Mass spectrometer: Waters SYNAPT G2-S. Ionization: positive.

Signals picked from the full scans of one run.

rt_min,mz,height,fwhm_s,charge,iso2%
13.08,580.432,2.9e3,16,-,-
13.16,701.555,2.2e3,30,-,-
13.23,818.505,1.4e4,26,1,-
13.23,796.542,1.4e4,26,1,-
13.23,459.348,1.4e4,18,-,-
13.23,279.093,1.3e4,30,-,-
13.23,774.560,1.2e4,30,1,-
13.23,648.422,8.7e3,18,-,-
13.23,564.362,6.9e3,18,-,-
13.23,808.478,5.0e3,53,-,-
13.23,118.066,3.5e3,30,-,-
13.23,726.506,3.5e3,39,-,-
13.23,814.554,3.3e3,23,-,-
13.23,498.286,3.1e3,26,-,-
13.23,230.248,3.0e3,43,-,-
13.23,157.101,2.6e3,34,-,-
13.23,461.325,2.5e3,18,-,-
13.23,105.070,2.5e3,34,-,-
13.31,624.438,1.5e4,18,1,-
13.31,326.965,1.4e4,23,-,-
13.31,266.999,1.2e4,23,-,-
13.31,602.426,1.1e4,21,-,-
13.31,207.032,9.9e3,23,-,-
13.31,293.225,9.6e3,25,-,-
13.31,736.487,7.4e3,23,-,-
13.31,566.392,6.8e3,23,-,-
13.31,221.083,5.7e3,18,-,-
13.31,595.467,5.6e3,26,-,-
13.31,557.092,5.5e3,23,-,-
13.31,243.210,4.5e3,18,-,-
13.31,550.428,4.2e3,23,-,-
13.31,209.012,3.8e3,18,-,-
13.31,768.489,3.3e3,39,-,-
13.31,842.580,3.0e3,60,-,-
13.37,580.414,1.2e4,21,-,-
13.46,570.455,1.2e4,21,-,-
13.46,788.508,1.0e4,60,-,-
13.46,635.485,9.9e3,21,2,-
13.46,672.429,6.1e3,26,-,-
13.46,773.546,5.9e3,147,-,-
13.46,839.563,5.6e3,21,-,-
13.58,503.252,1.2e4,21,-,-
13.58,526.429,1.2e4,21,-,-
13.58,646.277,1.1e4,21,-,-
13.58,524.406,6.6e3,21,-,-
13.58,443.333,5.5e3,25,-,-
13.58,421.351,5.4e3,26,-,-
13.67,662.436,8.0e3,21,-,-
13.67,667.281,7.4e3,65,-,-
13.67,311.257,4.3e3,69,-,-
13.67,807.349,3.3e3,52,-,-
13.73,828.604,1.3e4,23,-,-
13.73,772.545,9.5e3,53,-,-
13.73,480.379,8.2e3,18,-,-
13.73,795.520,7.8e3,35,1,-
13.73,463.220,7.2e3,39,-,-
13.73,317.062,6.8e3,39,-,-
13.73,807.962,5.6e3,23,-,-
13.73,335.073,4.3e3,44,-,-
13.73,808.263,4.2e3,34,-,-
13.73,171.117,3.9e3,25,-,-
13.73,808.054,3.4e3,25,-,-
13.73,808.296,3.4e3,35,3,-
13.73,808.080,3.1e3,27,-,-
13.73,808.008,3.1e3,30,-,-
13.81,796.501,1.3e4,57,-,-
13.81,664.452,9.8e3,21,-,-
13.81,576.399,9.6e3,14,-,-
13.81,818.495,8.5e3,18,-,-
13.81,686.435,8.1e3,34,-,-
13.81,478.327,8.1e3,13,-,-
13.81,724.485,8.0e3,18,-,-
13.81,676.451,7.7e3,34,-,-
13.81,719.458,7.5e3,18,-,-
13.81,575.241,7.2e3,18,-,-
13.81,824.515,6.9e3,25,-,-
13.81,702.504,6.5e3,25,1,-
13.81,848.575,6.3e3,21,-,-
13.81,671.496,5.4e3,23,-,-
13.81,807.469,5.1e3,35,3,-
13.81,807.861,4.8e3,21,2,-
13.81,807.237,4.7e3,27,-,-
13.81,806.816,4.7e3,27,-,-
13.81,807.830,4.3e3,27,-,-
13.81,226.216,4.1e3,25,-,-
13.81,808.108,3.1e3,38,-,-
13.81,822.601,3.0e3,34,-,-
13.81,807.980,2.7e3,34,3,-
13.88,192.980,5.3e3,74,-,-
13.88,441.238,5.1e3,35,-,-
13.88,808.246,4.4e3,34,-,-
13.88,210.991,3.9e3,138,-,-
13.96,828.483,1.5e4,43,1,-
13.96,800.456,9.8e3,13,-,-
13.96,536.252,9.6e3,35,-,-
13.96,681.237,7.3e3,43,-,-
13.96,175.148,5.8e3,39,-,-
13.96,804.602,5.6e3,35,-,-
13.96,286.220,4.8e3,154,-,-
13.96,806.456,4.7e3,39,1,-
13.96,441.319,4.3e3,52,-,-
13.96,811.569,3.2e3,26,-,-
13.96,832.523,3.1e3,38,-,-
14.02,818.561,1.0e4,26,-,-
14.02,344.261,9.5e3,21,-,-
14.02,839.522,6.5e3,21,-,-
14.02,663.449,6.2e3,107,-,-
14.02,520.373,6.2e3,25,-,-
14.02,825.577,4.7e3,96,-,-
14.02,671.544,2.2e3,18,-,-
14.09,619.284,1.4e4,25,1,-
14.09,283.262,7.0e3,43,-,-
14.09,737.555,5.6e3,103,-,-
14.09,485.202,4.8e3,48,-,-
14.17,678.467,1.3e4,30,1,-
14.17,311.236,1.1e4,25,-,-
14.17,690.467,8.6e3,21,-,-
14.17,293.225,7.2e3,25,-,-
14.17,802.592,5.8e3,69,1,-
14.17,561.278,3.6e3,43,-,-
14.23,711.423,1.5e4,69,-,-
14.23,647.497,1.3e4,18,-,-
14.23,617.223,1.2e4,21,-,-
14.23,704.482,1.2e4,23,1,-
14.23,836.536,1.0e4,26,-,-
14.23,594.411,8.7e3,18,-,-
14.23,501.293,8.7e3,30,-,-
14.23,749.525,7.9e3,13,-,-
14.23,643.466,7.5e3,30,-,-
14.23,775.564,7.4e3,55,-,-
14.23,814.557,6.7e3,60,-,-
14.23,413.264,6.4e3,57,-,-
14.23,822.646,5.7e3,73,-,-
14.23,719.538,5.2e3,69,-,-
14.23,808.504,5.0e3,60,-,-
14.23,621.357,4.2e3,34,-,-
14.23,813.530,4.0e3,30,-,-
14.23,705.527,3.9e3,46,-,-
14.23,766.473,3.6e3,34,-,-
14.23,425.324,3.5e3,68,-,-
14.23,834.526,3.4e3,30,-,-
14.23,713.424,2.8e3,73,-,-
14.32,578.657,1.5e4,23,-,-
14.32,796.541,1.3e4,23,1,-
14.32,436.248,1.2e4,18,-,-
14.32,672.433,1.2e4,95,-,-
14.32,193.017,1.0e4,108,-,-
14.32,605.384,8.9e3,26,1,-
14.32,555.266,8.3e3,21,-,-
14.32,515.275,6.6e3,21,-,-
14.32,783.430,6.4e3,30,-,-
14.32,691.508,6.0e3,69,-,-
14.32,536.501,5.6e3,38,-,-
14.32,576.499,5.5e3,35,-,-
14.32,621.541,5.4e3,64,-,-
14.32,821.511,4.9e3,30,-,-
14.32,841.500,4.8e3,18,-,-
14.32,618.514,4.7e3,99,-,-
14.32,653.418,3.8e3,48,-,-
14.32,554.253,3.6e3,69,-,-
14.32,590.482,2.7e3,51,-,-
14.32,672.541,2.5e3,34,-,-
14.32,459.348,2.3e3,64,-,-
14.38,823.488,8.0e3,18,1,-
14.38,551.500,7.4e3,90,-,-
14.38,845.718,6.9e3,104,1,-
14.38,369.349,6.9e3,16,-,-
14.38,177.111,6.8e3,30,-,-
14.38,281.225,6.3e3,18,-,-
14.38,133.086,6.2e3,16,-,-
14.38,806.475,6.1e3,57,-,-
14.38,643.524,4.8e3,74,-,-
14.38,815.548,4.2e3,52,-,-
14.38,811.521,4.1e3,39,-,-
14.38,653.531,3.7e3,78,-,-
14.46,607.386,1.1e4,26,-,-
14.46,341.017,8.8e3,69,-,-
14.46,580.406,6.4e3,55,-,-
14.46,642.527,5.3e3,99,-,-
14.46,547.241,5.2e3,21,-,-
14.46,266.999,4.7e3,99,-,-
14.46,388.249,3.4e3,18,-,-
14.46,668.541,3.0e3,43,-,-
14.46,786.513,3.0e3,30,-,-
14.46,383.314,2.9e3,30,-,-
14.46,831.636,2.8e3,65,-,-
14.53,774.559,1.3e4,52,1,-
14.53,310.310,1.3e4,39,-,-
14.53,736.554,7.8e3,113,-,-
14.53,567.389,7.4e3,104,-,-
14.53,355.283,7.1e3,39,-,-
14.53,581.282,7.1e3,16,-,-
14.53,541.289,5.2e3,16,-,-
14.53,209.011,4.7e3,116,-,-
14.53,446.298,2.8e3,60,-,-
14.53,591.491,2.5e3,57,-,-
14.59,341.304,1.5e4,16,-,-
14.59,259.168,1.5e4,13,-,-
14.59,147.044,1.1e4,21,-,-
14.59,816.569,9.1e3,68,1,-
14.59,808.519,6.9e3,30,1,-
14.59,641.383,6.9e3,21,-,-
14.59,387.287,5.4e3,34,-,-
14.59,809.447,3.4e3,21,-,-
14.59,285.333,2.6e3,73,-,-
14.59,649.500,2.1e3,34,-,-
14.67,279.092,1.5e4,117,1,-
14.67,782.508,1.0e4,57,-,-
14.67,464.300,3.8e3,60,-,-
14.67,794.633,3.6e3,34,-,-
14.67,337.251,3.0e3,73,-,-
14.67,792.588,2.9e3,43,-,-
14.67,535.470,1.9e3,25,-,-
14.74,619.286,1.4e4,18,-,-
14.74,791.565,7.9e3,21,-,-
14.74,355.262,3.5e3,26,-,-
14.82,786.578,1.2e4,35,-,-
14.82,820.646,6.6e3,39,1,-
14.82,783.123,2.1e3,25,-,-
14.88,842.583,5.4e3,48,-,-
14.88,149.023,5.2e3,39,-,-
14.88,784.169,3.4e3,21,-,-
14.97,590.356,1.3e4,34,1,22
14.97,655.313,1.3e4,13,-,-
14.97,838.553,1.2e4,44,1,-
14.97,579.406,1.2e4,104,-,-
14.97,617.511,1.1e4,94,-,-
14.97,792.493,1.0e4,21,-,-
14.97,810.516,9.7e3,16,-,-
14.97,772.545,9.1e3,48,-,-
14.97,589.480,8.9e3,99,1,-
14.97,783.520,8.5e3,25,-,-
14.97,551.337,7.6e3,103,-,-
14.97,842.563,7.2e3,51,-,-
14.97,445.296,6.6e3,113,-,-
14.97,712.428,6.1e3,39,-,-
14.97,783.459,5.1e3,35,1,-
14.97,799.569,4.6e3,64,-,-
14.97,631.489,4.6e3,99,-,-
14.97,787.461,4.6e3,35,-,-
14.97,840.535,4.5e3,35,-,-
14.97,196.975,3.7e3,94,-,-
14.97,495.438,3.6e3,69,-,-
14.97,783.756,3.3e3,30,2,-
14.97,729.399,3.2e3,64,-,-
14.97,579.533,2.9e3,46,-,-
14.97,784.111,2.8e3,25,-,-
14.97,783.006,2.5e3,21,-,-
15.03,835.598,1.1e4,53,-,-
15.03,371.161,9.5e3,25,-,-
15.03,607.490,7.1e3,90,-,-
15.03,776.458,5.9e3,44,1,-
15.03,523.470,5.3e3,108,-,-
15.03,802.474,4.9e3,60,-,-
15.03,798.568,4.8e3,51,-,-
15.03,537.485,3.9e3,39,-,-
15.03,848.268,3.8e3,78,1,-
15.03,782.476,3.4e3,39,-,-
15.03,783.643,3.1e3,30,-,-
15.03,783.481,3.1e3,39,-,-
15.09,623.500,1.1e4,35,-,-
15.09,714.503,1.1e4,18,1,-
15.09,768.548,1.0e4,34,-,-
15.09,673.434,8.3e3,44,-,-
15.09,788.509,8.2e3,35,-,-
15.09,776.621,4.9e3,35,-,-
15.09,782.462,3.8e3,43,-,-
15.09,656.542,3.7e3,82,-,-
15.09,846.597,3.2e3,57,-,-
15.18,580.407,8.5e3,44,-,-
15.18,841.562,7.2e3,34,-,-
15.18,784.479,5.8e3,23,-,-
15.18,549.484,3.4e3,60,-,-
15.18,847.603,3.4e3,34,-,-
15.18,645.482,3.3e3,38,-,-
15.18,801.575,3.1e3,43,-,-
15.18,670.558,3.0e3,55,-,-
15.18,328.265,2.0e3,48,-,-
15.24,780.500,1.4e4,26,-,-
15.24,788.535,1.3e4,35,1,-
15.24,601.516,1.3e4,23,-,-
15.24,177.112,1.1e4,18,-,-
15.24,133.086,9.8e3,21,-,-
15.24,810.503,9.4e3,39,-,-
15.24,754.476,7.7e3,18,-,-
15.24,774.562,7.4e3,64,-,-
15.24,774.250,6.1e3,108,1,63
15.24,795.533,5.8e3,21,-,-
15.24,830.506,5.8e3,60,-,-
15.24,610.181,4.7e3,95,1,-
15.24,789.548,4.5e3,30,-,-
15.24,684.199,4.5e3,83,1,-
15.24,785.447,4.2e3,30,-,-
15.24,608.494,3.4e3,85,-,-
15.32,814.542,1.4e4,25,-,-
15.32,449.264,1.3e4,18,-,-
15.32,736.485,8.8e3,26,-,-
15.32,727.397,7.8e3,51,1,-
15.32,840.552,6.4e3,43,-,-
15.32,815.557,5.1e3,21,-,-
15.32,311.235,3.0e3,39,-,-
15.32,742.473,2.7e3,21,-,-
15.38,507.267,1.1e4,18,-,-
15.38,371.100,9.6e3,43,-,-
15.38,429.087,8.2e3,69,1,-
15.38,445.118,8.1e3,26,-,-
15.38,706.531,8.0e3,38,1,-
15.38,844.602,6.3e3,43,1,-
15.38,834.501,5.7e3,18,-,-
15.38,703.229,5.4e3,18,-,-
15.38,441.296,5.0e3,35,-,-
15.38,726.503,4.0e3,25,-,-
15.38,818.605,4.0e3,21,-,-
15.38,817.567,3.9e3,38,-,-
15.38,621.356,3.2e3,39,-,-
15.38,464.277,2.1e3,25,-,-
15.47,701.555,1.1e4,21,1,-
15.47,838.503,8.8e3,13,-,-
15.47,759.432,8.6e3,21,1,-
15.53,637.272,1.4e4,13,-,-
15.53,633.239,1.4e4,21,-,-
15.53,667.279,1.3e4,18,-,-
15.53,661.264,1.0e4,21,-,-
15.53,619.282,9.8e3,18,-,-
15.53,441.237,6.7e3,16,-,-
15.53,230.247,6.1e3,124,-,-
15.53,808.481,6.1e3,39,-,-
15.53,719.458,5.0e3,21,-,-
15.53,725.554,4.8e3,16,-,-
15.53,824.562,4.4e3,30,-,-
15.53,747.489,3.3e3,21,-,-
15.53,104.107,2.9e3,21,-,-
15.53,724.541,2.4e3,18,-,-
15.59,585.279,1.5e4,21,1,-
15.59,363.288,1.4e4,25,1,-
15.59,546.351,1.0e4,26,-,-
15.59,525.372,9.5e3,16,-,-
15.59,287.236,8.7e3,16,-,-
15.59,337.272,8.2e3,21,-,-
15.59,317.062,7.8e3,21,-,-
15.59,155.011,7.6e3,26,-,-
15.59,520.267,7.2e3,30,-,-
15.59,327.288,6.7e3,16,-,-
15.59,335.073,5.9e3,16,-,-
15.59,587.295,5.9e3,34,-,-
15.59,790.536,5.8e3,16,-,-
15.59,562.324,5.6e3,21,-,-
15.59,464.383,5.1e3,21,-,-
15.59,393.239,4.4e3,21,-,-
15.59,118.087,4.2e3,17,-,-
15.59,459.248,2.2e3,17,-,-
15.68,546.279,1.1e4,17,-,-
15.68,498.281,1.0e4,17,-,-
15.68,548.294,9.0e3,17,-,-
15.68,583.320,8.1e3,21,-,-
15.68,565.309,6.9e3,21,-,-
15.68,592.261,4.9e3,17,-,-
15.68,568.262,4.4e3,17,-,-
15.74,639.279,1.5e4,14,-,-
15.74,518.320,2.9e3,21,-,-
15.88,814.143,1.0e4,25,3,-
15.97,763.573,1.5e4,21,-,-
15.97,827.620,1.2e4,21,-,-
15.97,848.500,1.1e4,21,-,-
15.97,763.817,9.5e3,21,-,-
15.97,827.705,9.1e3,21,-,-
15.97,827.532,8.7e3,26,-,-
15.97,793.257,6.7e3,21,-,-
15.97,839.408,6.4e3,26,-,-
15.97,763.376,6.2e3,25,-,-
15.97,841.498,6.0e3,26,-,-
15.97,763.631,6.0e3,30,-,-
15.97,840.492,5.9e3,47,-,-
15.97,761.402,5.7e3,18,-,-
15.97,763.189,5.1e3,21,-,-
15.97,826.437,5.0e3,21,-,-
15.97,808.696,4.5e3,21,-,-
15.97,799.327,4.4e3,21,-,-
15.97,846.127,4.3e3,33,-,-
16.03,826.842,9.0e3,18,3,-
16.03,814.593,8.1e3,30,-,-
16.03,814.530,8.1e3,25,-,-
16.03,813.336,7.6e3,18,-,-
16.03,808.790,7.4e3,21,-,-
16.03,827.878,7.4e3,21,-,-
16.03,826.273,7.4e3,21,-,-
16.03,113.964,7.0e3,34,-,-
16.03,827.913,6.9e3,18,-,-
16.03,792.262,6.9e3,18,-,-
16.03,799.576,6.5e3,25,-,-
16.03,763.320,6.0e3,33,-,-
16.03,835.366,5.9e3,16,-,-
16.03,827.227,5.7e3,21,-,-
16.03,822.818,5.3e3,21,-,-
16.03,839.340,5.0e3,25,-,-
16.03,799.513,4.1e3,30,-,-
16.09,824.840,4.9e3,25,-,-
16.24,520.268,5.1e3,22,-,-
16.24,413.264,2.7e3,29,-,-
16.24,217.859,2.2e3,24,-,-
